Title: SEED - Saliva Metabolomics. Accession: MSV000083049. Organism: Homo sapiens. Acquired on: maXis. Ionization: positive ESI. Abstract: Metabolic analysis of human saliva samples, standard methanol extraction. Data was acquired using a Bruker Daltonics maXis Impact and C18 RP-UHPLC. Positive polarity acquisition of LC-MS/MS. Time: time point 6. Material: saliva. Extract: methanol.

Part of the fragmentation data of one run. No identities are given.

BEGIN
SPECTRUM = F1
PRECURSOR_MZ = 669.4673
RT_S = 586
119.087	2;
173.157	1;
311.292	2;
669.467	100
END

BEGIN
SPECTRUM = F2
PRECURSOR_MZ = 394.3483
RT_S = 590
134.098	17;
184.075	10;
184.889	9;
223.096	3;
264.269	5;
322.256	4;
323.263	4;
379.321	3;
394.350	100
END

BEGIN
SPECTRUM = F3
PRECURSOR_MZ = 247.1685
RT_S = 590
80.948	5;
83.061	5;
124.088	100;
125.091	7;
148.089	10;
162.107	4;
165.115	5
END

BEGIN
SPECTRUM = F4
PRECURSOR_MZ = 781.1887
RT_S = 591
125.001	3;
146.982	5;
184.074	91;
185.078	3;
223.065	5;
224.066	4;
267.000	2;
299.064	5;
300.063	3;
301.062	3;
343.015	3;
355.071	13;
356.073	9;
357.069	12;
358.067	3;
359.031	4;
361.026	5;
372.102	2;
429.091	3;
431.086	3;
597.491	2;
781.189	100
END

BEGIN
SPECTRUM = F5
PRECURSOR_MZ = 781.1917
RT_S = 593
86.097	2;
146.983	6;
184.074	100;
185.078	3;
723.489	2;
723.532	2;
781.189	18
END

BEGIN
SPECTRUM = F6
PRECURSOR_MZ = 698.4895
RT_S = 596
107.966	1;
173.155	1;
184.077	2;
268.269	1;
282.282	1;
337.279	1;
339.286	1;
361.199	1;
603.541	1;
698.487	100
END

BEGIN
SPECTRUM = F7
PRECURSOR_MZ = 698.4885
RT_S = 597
173.154	1;
339.292	1;
696.525	1;
698.488	100
END

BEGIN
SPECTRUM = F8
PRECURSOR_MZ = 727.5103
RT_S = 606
81.071	2;
97.067	2;
132.984	1;
184.074	3;
206.895	2;
308.299	2;
310.316	1;
337.270	1;
339.291	3;
386.773	1;
392.302	1;
605.555	2;
685.432	5;
686.442	1;
727.509	100
END

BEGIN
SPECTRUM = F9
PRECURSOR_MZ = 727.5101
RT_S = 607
80.949	1;
120.969	1;
173.155	1;
175.131	1;
184.074	2;
258.818	1;
295.161	1;
307.303	1;
327.829	1;
337.275	1;
339.288	2;
589.552	1;
605.550	1;
685.431	3;
686.441	1;
725.510	1;
727.509	100
END

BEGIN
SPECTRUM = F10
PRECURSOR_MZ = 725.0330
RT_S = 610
80.949	65;
81.032	36;
115.112	39;
184.075	100;
185.138	39;
216.923	41;
272.981	38;
282.279	38;
603.535	50;
605.553	44;
627.533	38;
685.447	94;
686.442	57;
722.501	46
END

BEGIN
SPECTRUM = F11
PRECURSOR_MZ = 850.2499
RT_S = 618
149.044	6;
184.073	8;
223.064	22;
266.997	7;
281.054	14;
285.011	16;
286.012	6;
297.082	7;
299.063	31;
300.060	6;
341.022	14;
355.072	100;
356.071	35;
357.072	18;
359.030	28;
360.030	15;
361.027	7;
371.102	41;
372.102	14;
429.091	27;
430.093	8;
445.121	13
END

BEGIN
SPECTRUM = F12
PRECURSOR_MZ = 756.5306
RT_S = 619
115.113	1;
120.966	1;
184.075	22;
184.891	1;
196.864	1;
197.079	1;
256.819	1;
337.278	1;
339.291	1;
369.265	1;
756.532	100
END

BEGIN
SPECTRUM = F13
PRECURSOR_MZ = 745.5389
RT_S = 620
115.113	7;
173.155	15;
174.159	5;
184.074	100;
185.077	7;
231.191	5;
265.253	4;
306.283	4;
308.301	7;
310.318	12;
311.314	5;
339.290	14;
340.293	8;
371.247	5;
429.281	4;
605.553	22;
606.554	7;
742.503	5;
743.575	6
END

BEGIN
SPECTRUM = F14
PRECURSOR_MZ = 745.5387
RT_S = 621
80.949	4;
115.113	5;
173.157	8;
174.158	5;
184.074	100;
208.890	5;
232.204	4;
233.178	4;
251.132	5;
308.295	10;
310.310	6;
339.290	12;
605.555	15;
606.548	8;
741.845	5
END

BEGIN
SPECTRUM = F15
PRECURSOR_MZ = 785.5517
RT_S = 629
137.058	2;
173.156	1;
184.073	37;
185.078	1;
195.005	2;
254.827	2;
258.817	2;
782.174	1;
783.182	2;
785.548	100
END

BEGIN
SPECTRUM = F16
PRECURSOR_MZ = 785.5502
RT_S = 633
123.042	3;
146.982	3;
184.074	58;
185.080	7;
191.032	4;
208.895	4;
429.292	3;
782.589	4;
783.873	3;
785.548	100
END

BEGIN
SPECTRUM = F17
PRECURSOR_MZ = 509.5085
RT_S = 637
80.948	5;
142.941	3;
184.889	4;
206.896	4;
225.233	5;
226.217	18;
242.848	3;
253.264	19;
254.249	98;
255.251	14;
256.262	7;
271.277	20;
272.279	3;
277.144	3;
281.296	13;
282.281	100;
283.284	23;
284.291	3;
299.309	17;
300.307	4;
310.312	13;
507.332	5
END

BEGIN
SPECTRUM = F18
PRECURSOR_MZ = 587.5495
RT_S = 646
80.951	4;
82.947	4;
137.061	4;
184.892	4;
190.904	4;
211.096	4;
226.954	4;
254.827	4;
265.110	4;
529.386	7;
585.450	100;
585.525	7;
587.551	96
END

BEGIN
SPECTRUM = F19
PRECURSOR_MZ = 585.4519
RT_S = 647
80.949	2;
123.042	2;
190.903	2;
196.867	2;
237.110	3;
282.285	3;
284.815	2;
529.387	8;
583.304	2;
583.412	2;
585.450	100
END

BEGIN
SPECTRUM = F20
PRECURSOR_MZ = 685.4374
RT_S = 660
685.437	100
END

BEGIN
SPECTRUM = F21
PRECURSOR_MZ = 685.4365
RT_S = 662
685.437	100
END

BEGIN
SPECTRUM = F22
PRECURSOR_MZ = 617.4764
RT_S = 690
181.087	2;
477.987	4;
540.013	4;
559.519	100;
560.521	42;
561.523	9;
614.565	3;
615.580	4
END

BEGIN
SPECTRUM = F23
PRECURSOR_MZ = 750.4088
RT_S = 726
693.349	3;
709.382	100;
710.385	51;
711.381	51;
712.385	19;
713.388	4
END

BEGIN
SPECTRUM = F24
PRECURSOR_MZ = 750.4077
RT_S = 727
606.554	2;
693.353	2;
709.381	100;
710.385	50;
711.381	54;
712.384	20;
713.386	4
END
